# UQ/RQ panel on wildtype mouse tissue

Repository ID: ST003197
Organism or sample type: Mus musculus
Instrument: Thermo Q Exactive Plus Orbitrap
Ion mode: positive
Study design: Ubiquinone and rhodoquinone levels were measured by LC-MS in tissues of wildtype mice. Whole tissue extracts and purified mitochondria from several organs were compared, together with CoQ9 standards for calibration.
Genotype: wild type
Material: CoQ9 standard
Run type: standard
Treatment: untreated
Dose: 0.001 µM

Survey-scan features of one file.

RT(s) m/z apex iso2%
506 682.8 1.2e4 -
506 731.5 1.2e4 -
506 798.6 1.1e4 -
506 817.6 1.1e4 -
506 643.4 1.0e4 -
506 956.7 1.0e4 -
506 717.5 1.0e4 -
507 668.6 3.6e4 -
507 857.7 2.4e4 -
507 757.6 1.5e4 -
507 846.6 1.3e4 -
507 807.6 1.0e4 -
507 684.5 9.9e3 -
507 820.6 9.1e3 -
507 939.7 5.8e4 -
507 943.7 2.7e4 -
507 696.6 2.6e4 -
507 773.6 2.1e4 -
507 657.5 1.6e4 -
507 800.6 1.5e4 -
507 662.7 1.4e4 -
507 714.7 1.3e4 -
507 833.4 1.3e4 -
507 698.8 1.1e4 -
507 970.7 1.1e4 -
507 704.5 1.2e4 -
507 689.5 1.0e4 -
508 638.6 2.1e4 -
508 766.7 1.6e4 -
508 696.6 2.8e4 -
508 780.6 1.0e4 -
508 667.6 9.2e3 -
508 714.7 9.8e3 -
508 757.6 1.0e4 -
508 862.6 9.5e3 -
508 656.5 9.3e3 -
508 604.6 2.4e4 -
508 829.6 1.2e4 -
509 964.7 1.1e4 -
509 610.6 2.0e4 -
